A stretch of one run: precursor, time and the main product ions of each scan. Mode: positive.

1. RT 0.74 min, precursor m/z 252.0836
234.9510 100
235.9504 18
137.0457 16
216.9407 14
219.0289 13
198.9271 12
201.0197 10
84.9616 9
183.0069 5
199.9307 4

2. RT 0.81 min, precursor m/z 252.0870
234.9510 100
136.0628 24
137.0455 17
198.9312 14
219.0285 10
235.9497 10
216.9399 10
119.0381 4
199.9227 4

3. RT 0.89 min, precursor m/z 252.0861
234.9505 100
137.0450 30
136.0623 27
216.9425 20
235.9516 14
198.9306 12
236.9424 5
162.0765 4
174.9829 4
143.0511 4

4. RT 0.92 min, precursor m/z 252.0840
234.9514 100
137.0465 58
136.0618 23
216.9380 17
235.9519 9
198.9260 8
174.9844 6
236.9491 6
232.1551 5
199.9290 5
119.0366 5

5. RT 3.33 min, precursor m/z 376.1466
243.0861 100
200.1264 12
244.0877 9
84.0835 9
216.0750 8
86.0986 8
172.0829 8
120.0797 8
359.1349 7
253.1059 6
166.1233 6
323.1970 5
184.0747 5
182.1161 5
110.0713 5
295.0967 5
185.0930 4
218.0868 4

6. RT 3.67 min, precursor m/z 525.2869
525.2869 100
213.1234 16
110.0705 6
156.0772 6
120.0791 5
522.2748 5
356.0966 4

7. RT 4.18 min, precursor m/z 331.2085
331.2084 100
267.1023 14
329.1888 8
312.2496 5
175.0740 4
249.0906 4
130.0639 4
277.0871 4
231.0795 4
228.0940 3

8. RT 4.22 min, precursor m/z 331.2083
331.2080 100
329.1953 23
312.2551 3
269.9172 3
255.1151 3
294.2393 3
271.0629 3

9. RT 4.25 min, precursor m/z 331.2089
331.2080 100
329.1938 26
231.0808 18
249.0895 17
107.0478 16
277.0860 13
295.0966 11
221.0956 7
131.0830 5
149.0585 5

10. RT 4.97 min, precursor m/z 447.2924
447.2921 100
175.1510 2
147.1180 1

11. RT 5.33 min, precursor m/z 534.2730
465.2527 100
447.2394 43
483.2623 40
466.2557 25
511.2585 23
448.2423 13
484.2645 11
429.2342 10
411.2163 8
512.2634 7
463.2361 4
493.2532 4
485.2738 4

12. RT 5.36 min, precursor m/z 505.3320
505.3346 100
485.3372 52
503.3482 39
486.3414 16
467.3249 12
465.2454 4
487.3432 4
447.2429 4
502.3341 3
468.3114 3
187.1446 3
227.1754 3
159.1152 3

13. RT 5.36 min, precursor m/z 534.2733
465.2502 100
483.2599 48
447.2425 47
466.2544 30
511.2585 23
448.2469 18
429.2326 16
484.2613 15
481.2477 7
512.2617 5
467.2547 5
463.2333 5
532.3191 5
464.2387 5
449.2502 4

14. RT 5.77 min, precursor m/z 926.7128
926.7129 100
924.6954 1
908.7064 1
923.0140 1
482.8343 1

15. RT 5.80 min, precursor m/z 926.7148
926.7140 100
923.0074 2
924.6984 2
924.6142 1
909.7198 1
908.7169 1
924.0067 1
482.8369 1

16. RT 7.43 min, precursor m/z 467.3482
467.3469 100
155.0102 25
98.9835 9
173.0202 6
393.1938 6
339.2216 5
175.1534 4
189.1623 4

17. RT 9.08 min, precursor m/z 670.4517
670.4539 100
117.0922 11
175.1308 6

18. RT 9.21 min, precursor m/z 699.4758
699.4747 100
184.0723 19
117.0917 8
233.1744 6
175.1322 6
563.3775 5
447.2865 4
505.3315 4
186.1227 3
409.2614 3
697.4076 3
467.3033 3
679.4642 3
438.2903 2

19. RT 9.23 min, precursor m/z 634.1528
634.1536 100
358.0685 55
357.0719 47
223.0623 38
301.0602 34
225.0599 29
356.0699 27
355.0718 26
227.0422 24
631.4442 23
361.0266 22
300.0623 20
359.0655 19
73.0493 18
87.0451 17
285.0147 17
373.0950 17
287.0041 16
374.0992 15
299.0627 14
372.1055 13
302.0583 13

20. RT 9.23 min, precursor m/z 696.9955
117.0919 100
693.4576 69
389.2446 57
496.3341 54
505.3358 51
438.2835 47
157.1208 45
447.2985 43
467.3024 41
554.3574 41
380.2486 40
694.4774 38

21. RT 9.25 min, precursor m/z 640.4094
640.4078 100
617.4076 9
87.0473 8
203.1285 4
617.9066 4
618.4109 3

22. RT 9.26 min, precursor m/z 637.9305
87.0443 100
617.9138 59
635.1539 52
617.4130 31
417.2395 28
635.4080 18
145.0850 15
311.3033 15
636.1427 15

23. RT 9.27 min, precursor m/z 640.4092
640.4088 100
87.0444 11
617.4086 9
617.9064 7
475.2884 3
638.4100 3
417.2427 2
261.1649 2

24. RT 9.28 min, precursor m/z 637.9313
87.0453 100
635.1531 69
617.4089 40
233.1735 24
635.4227 22

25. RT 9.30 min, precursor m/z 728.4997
728.4980 100
117.0908 11
725.1362 6
725.4741 5
725.8181 4
542.4907 4

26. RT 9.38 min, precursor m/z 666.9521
87.0459 100
646.4262 80
646.9316 62
203.1248 60
664.4333 38
663.4480 38
284.8086 30

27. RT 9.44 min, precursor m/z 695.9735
87.0446 100
675.9463 63
675.4493 59
692.4692 43
505.3307 37
261.1666 33
467.3041 33
117.0915 32
203.1246 25
693.4778 25
526.3578 25

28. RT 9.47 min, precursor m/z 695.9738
87.0450 100
675.9445 43
675.4471 39
203.1267 25
80.9481 22
117.0926 17

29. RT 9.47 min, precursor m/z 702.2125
698.9518 100
699.4506 48
355.0656 38
698.4496 33
699.9547 17
299.0593 16
359.0273 15
356.0677 14
223.0626 14
184.0721 14
371.1006 10
429.0887 9
285.0083 9
360.0271 8
357.0674 7
675.9424 7
225.0387 6
167.0545 6
297.0849 5
300.0598 5
224.0604 4

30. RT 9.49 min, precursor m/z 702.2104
698.9536 100
699.4542 63
698.4540 47
355.0664 32
699.9609 29
184.0715 22
356.0672 21
299.0620 19
359.0255 17
223.0615 14
285.0099 14
357.0660 12
371.1019 10
225.0420 10
360.0256 9
300.0623 8
429.0924 8
281.0528 7
341.0170 6
372.0986 6
496.3374 6
297.0815 6

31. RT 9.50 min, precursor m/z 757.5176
757.5184 100
117.0911 6
175.1339 3

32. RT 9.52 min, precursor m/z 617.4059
617.4081 100
540.0018 50
615.5782 32
477.9857 25
558.0137 14
455.9844 13
393.9709 12
413.9702 11
475.9854 8
415.9713 7
615.4529 7
594.9064 7
157.1223 6

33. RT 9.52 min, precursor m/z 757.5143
757.5158 100
117.0917 6
706.1497 3
389.2535 3
621.4127 3

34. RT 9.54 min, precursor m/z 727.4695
727.4703 100
725.4825 19
725.1436 17
725.8276 13
87.0447 12
724.8122 11
200.1199 2
704.9629 2
145.0848 2
704.4703 2
203.1250 2
467.3097 1

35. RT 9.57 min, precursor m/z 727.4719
727.4703 100
725.4880 16
725.8252 14
87.0452 12
724.8154 9
725.1452 8
704.4583 4
704.9741 3
203.1254 2
417.2423 2
475.2991 2
359.2087 2
145.0844 2
341.1895 1
705.4791 1
261.1682 1

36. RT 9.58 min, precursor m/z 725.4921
725.4910 100
87.0441 69
704.4684 35
203.1255 24
117.0928 20
705.4616 16
417.2472 16
704.9683 12
229.1428 11
261.1717 11

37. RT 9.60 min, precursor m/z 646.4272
646.4283 100
623.4158 8
623.9340 6

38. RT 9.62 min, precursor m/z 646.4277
646.4270 100
157.1229 12
623.4399 5
158.9640 4
624.4146 4

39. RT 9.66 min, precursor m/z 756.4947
756.4917 100
87.0453 8
203.1280 3
261.1696 2
733.9851 2
733.4964 2
200.1205 2
475.2889 1

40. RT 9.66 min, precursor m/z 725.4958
725.4862 100
87.0445 20
438.2874 14
525.3539 10
203.1257 10
117.0892 10
380.2437 9
175.1320 9
467.8123 8
679.4440 8
200.1218 8
722.4915 7

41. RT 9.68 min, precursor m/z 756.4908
756.4920 100
87.0449 9
733.9937 3
203.1277 3
733.4917 2
200.1197 2
734.4957 2
754.0228 2
261.1707 1
319.2106 1
649.4138 1

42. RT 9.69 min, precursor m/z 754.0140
87.0451 100
733.4985 32
733.9955 32
200.1232 28
734.4988 22

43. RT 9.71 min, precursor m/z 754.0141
87.0436 100
733.9842 52
751.4908 40
200.1202 39
203.1270 29
733.4913 24

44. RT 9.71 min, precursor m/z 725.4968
725.4919 100
87.0453 15
496.3381 12
467.3071 12
505.3357 8
438.7953 6
313.2021 5
525.3514 5
525.8648 5

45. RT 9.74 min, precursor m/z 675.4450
675.4481 100
652.4422 7
157.1207 4
158.1278 4

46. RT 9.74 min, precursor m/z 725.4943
725.4955 100
438.2853 8
447.2915 8
380.2491 7
409.2642 6
525.3528 6
505.3352 6
87.0445 6
117.0891 5
467.3110 5
80.9488 5
554.3853 5
185.1183 4

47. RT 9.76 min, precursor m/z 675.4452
675.4482 100
157.1226 7
652.4469 5
652.9395 5

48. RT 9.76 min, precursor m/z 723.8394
438.2866 100
447.2887 68
467.8097 61
720.9761 60
389.2461 55
87.0435 54
496.3248 49
505.3275 45
157.1192 45
721.4741 43
720.4915 41
157.1034 39
621.4130 38
496.8294 36
563.3770 35

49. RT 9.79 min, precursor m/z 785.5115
785.5128 100
87.0446 11
145.0847 4
782.1772 3
783.1799 3
203.1264 2
763.0128 2
783.5262 2
417.2471 2
762.5163 2
783.0361 2
782.8693 1
707.4489 1

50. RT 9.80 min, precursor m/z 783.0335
87.0442 100
203.1265 33
117.0927 27
781.1761 25
762.5090 21
763.0050 18
779.5217 18
200.1201 16
725.4933 15
417.2496 15

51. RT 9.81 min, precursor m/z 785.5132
785.5123 100
87.0457 10
203.1264 5
591.3806 3
783.1930 3
763.0087 2
145.0854 2
782.2043 2
261.1663 2
783.0392 2
99.0807 2
319.2162 1

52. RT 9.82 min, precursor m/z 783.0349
87.0453 100
781.1910 40
725.8342 35
203.1276 25
726.1700 22
117.0904 15
533.3348 15
781.5258 14
780.5135 13
763.0129 12
763.5042 12
88.0491 12

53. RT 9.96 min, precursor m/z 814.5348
814.5316 100
87.0443 13
229.1400 4
261.1673 3
812.5579 3
417.2362 3
203.1275 3
707.4641 2
135.0084 2
200.1179 2

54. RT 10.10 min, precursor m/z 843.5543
843.5546 100
87.0449 15
841.9166 7
841.5774 7
203.1254 5
261.1684 4
496.3258 3
216.9237 3
417.2436 3
233.1723 2

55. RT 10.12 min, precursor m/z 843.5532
843.5540 100
841.5784 15
841.9159 14
87.0456 9
226.9476 5
203.1250 5
117.0901 5
200.1203 3
229.1407 3
496.8238 3
757.0048 3
158.9635 3

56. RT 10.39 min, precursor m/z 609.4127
609.4101 100
158.9622 9
447.2961 8
216.9172 6

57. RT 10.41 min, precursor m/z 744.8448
744.8406 100
226.9512 10
447.2901 8
117.0924 8
496.8224 8
380.2473 7
496.3282 7
467.3029 7
438.2843 6
554.3741 6
525.3493 6
157.1230 5
621.4165 5
563.3760 5
157.1016 5
612.4203 5
389.2480 4
737.4941 4
216.9223 4
409.2776 4
497.3375 4
87.0468 4

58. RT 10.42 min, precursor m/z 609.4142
609.4120 100
226.9532 7
158.9618 5

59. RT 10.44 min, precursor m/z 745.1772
745.1763 100
409.2648 10
226.9500 9
496.3324 8
679.4544 8
216.9188 7
87.0431 6
380.2462 6
158.9624 6
438.2980 6
447.2882 6
583.8956 5
737.5056 5
90.9766 5
438.7862 5
738.5017 5
554.3632 5
505.3299 5
342.2180 5
313.1958 4
467.3050 4
525.3492 4

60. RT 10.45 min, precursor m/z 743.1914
226.9524 100
737.4973 65
117.0894 60
447.2867 58
409.2702 52
496.3309 50
525.8524 46
505.3345 45
525.3502 44
497.3246 42
389.2564 38
679.4583 37
741.5028 36
380.2502 35
175.1332 35
438.2900 34
409.7763 34
496.8241 32
554.3680 31
740.2722 31
583.3850 29

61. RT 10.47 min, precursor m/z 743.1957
467.3083 100
438.2867 92
496.8332 69
505.3305 65
380.2473 57
496.3319 54
99.0810 52
409.2634 52
737.5092 46
157.1209 44
621.4259 44
380.7454 44
447.2804 44
216.9224 42
226.9436 41
233.1702 40
467.8094 40
583.3851 37
525.3563 37
612.4171 37
157.1044 36
351.2269 34

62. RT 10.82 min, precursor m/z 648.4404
648.4418 100
158.9623 17
226.9531 15
90.9784 8
87.0457 7
243.9438 6
646.4276 6
447.2921 5
646.9370 5
242.9276 4
157.1019 4

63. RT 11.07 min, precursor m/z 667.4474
667.4510 100
226.9488 58
158.9634 34
90.9763 11
87.0455 8
648.1030 8
117.0946 7
294.9379 6
665.4373 6

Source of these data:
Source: Mus musculus
MS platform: maXis
Study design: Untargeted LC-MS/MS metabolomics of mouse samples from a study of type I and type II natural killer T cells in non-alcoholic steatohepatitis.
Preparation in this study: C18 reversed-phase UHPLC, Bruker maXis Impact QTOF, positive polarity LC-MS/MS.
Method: C18 reversed-phase UHPLC, positive mode, maXis Impact
Project: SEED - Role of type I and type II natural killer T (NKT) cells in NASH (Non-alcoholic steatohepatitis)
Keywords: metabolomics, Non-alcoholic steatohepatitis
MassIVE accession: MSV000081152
